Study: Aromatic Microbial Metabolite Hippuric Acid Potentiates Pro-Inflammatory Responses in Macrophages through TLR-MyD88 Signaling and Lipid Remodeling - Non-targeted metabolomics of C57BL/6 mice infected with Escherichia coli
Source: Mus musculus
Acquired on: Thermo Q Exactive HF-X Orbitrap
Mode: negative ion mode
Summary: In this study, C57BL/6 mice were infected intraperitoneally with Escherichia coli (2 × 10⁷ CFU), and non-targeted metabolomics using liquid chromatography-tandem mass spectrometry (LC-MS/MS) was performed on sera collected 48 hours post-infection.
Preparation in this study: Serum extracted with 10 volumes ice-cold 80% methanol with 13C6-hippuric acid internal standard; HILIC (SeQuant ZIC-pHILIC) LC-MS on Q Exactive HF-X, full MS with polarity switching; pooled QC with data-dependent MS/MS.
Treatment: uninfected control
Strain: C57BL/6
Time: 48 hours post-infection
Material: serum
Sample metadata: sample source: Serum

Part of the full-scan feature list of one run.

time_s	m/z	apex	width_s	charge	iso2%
8	76.9701	5.6e5	11	-	-
9	194.9059	4.9e5	5	-	-
10	89.0245	9.2e5	8	-	-
13	85.0295	6.5e5	5	-	-
17	121.0295	1.8e6	17	-	-
18	219.1756	4.0e6	8	-	-
18	91.0221	2.2e6	15	-	-
18	84.0091	1.5e6	8	-	-
19	89.0245	9.3e5	10	-	-
19	169.0983	9.1e5	23	-	-
19	163.1129	8.6e5	6	-	-
19	213.0155	3.9e5	36	-	-
24	84.0091	1.4e6	8	-	-
25	116.9285	6.4e5	10	-	-
26	157.1234	2.1e6	9	-	-
27	85.0295	6.7e5	9	-	-
28	219.1756	4.0e6	15	-	-
28	101.0608	1.5e6	11	-	-
28	163.1129	9.2e5	53	-	-
29	138.0197	2.6e6	16	-	-
29	91.0221	2.1e6	8	-	-
29	115.0765	2.0e6	20	-	-
29	171.1391	1.5e6	11	-	-
33	169.0983	8.5e5	5	-	-
34	116.9286	6.1e5	13	-	-
37	219.1756	4.0e6	5	-	-
37	112.9856	2.7e6	5	-	-
37	138.0197	2.6e6	5	-	-
37	75.0088	2.0e6	31	-	-
37	84.0091	1.5e6	28	-	-
40	93.0347	4.9e6	7	-	-
43	91.0221	2.1e6	15	-	-
43	85.0295	6.9e5	23	-	-
44	121.0295	1.9e6	31	-	-
44	85.9997	4.3e5	34	-	-
49	138.0197	2.6e6	15	-	-
50	116.9285	5.3e5	26	-	-
52	219.1756	4.0e6	15	-	-
52	101.0608	1.5e6	6	-	-
55	76.9701	6.6e5	46	-	-
56	219.1756	3.9e6	10	-	-
57	138.0197	2.4e6	5	-	-
58	213.0155	3.8e5	21	-	-
60	101.0608	1.5e6	8	-	-
62	91.0221	2.0e6	9	-	-
63	121.0295	1.9e6	6	-	-
64	172.9579	6.0e5	18	-	-
65	138.0197	2.6e6	10	-	-
65	213.0155	4.0e5	10	-	-
70	309.0163	1.9e6	8	2	-
70	308.0176	1.2e6	8	-	-
70	310.0149	1.0e6	7	-	-
70	325.9969	7.5e5	8	-	-
70	326.9953	5.2e5	8	2	-
70	324.9980	3.3e5	7	-	-
70	292.0358	2.5e5	6	-	-
72	303.7348	3.7e5	3	-	-
73	557.4585	3.9e6	8	1	-
73	287.2305	3.6e6	8	2	-
73	559.4742	3.4e6	10	1	-
73	533.4583	2.4e6	9	1	-
73	302.2254	2.1e6	7	-	-
73	289.2177	1.8e6	6	-	-
73	254.2252	1.4e6	5	-	-
73	498.9310	1.2e6	7	-	-
73	579.5006	8.1e5	3	-	-
73	286.7244	7.9e5	6	-	-
73	240.2098	7.3e5	5	-	-
73	523.3800	5.7e5	5	-	-
73	579.4429	5.3e5	5	-	-
73	521.3643	5.2e5	3	-	-
73	286.1940	4.8e5	5	-	-
73	288.7116	3.6e5	3	-	-
73	290.6883	3.5e5	3	-	-
74	279.7350	4.8e6	8	-	-
74	465.3048	4.1e6	7	1	-
74	252.2099	3.4e6	8	2	-
74	237.1863	3.4e6	7	2	-
74	289.2462	2.7e6	8	2	-
74	275.2309	2.6e6	11	-	-
74	296.2359	2.5e6	9	2	-
74	277.7194	2.2e6	6	-	-
74	501.3956	2.1e6	10	1	-
74	263.2019	1.9e6	10	-	-
74	260.2070	1.9e6	8	-	-
74	235.1705	1.9e6	16	-	-
74	503.4113	1.7e6	7	1	-
74	473.2832	1.6e6	7	-	-
74	267.7348	1.6e6	6	-	-
74	290.2253	1.6e6	5	-	-
74	218.1783	1.6e6	6	-	-
74	477.3954	1.5e6	6	-	-
74	274.1945	1.5e6	6	2	-
74	339.2000	1.4e6	7	-	-
74	555.4426	1.4e6	8	1	-
74	274.2230	1.4e6	8	-	-
74	529.4271	1.3e6	8	-	-
74	251.7037	1.3e6	8	-	-
74	489.2781	1.3e6	9	-	-
74	577.4849	1.3e6	6	1	-
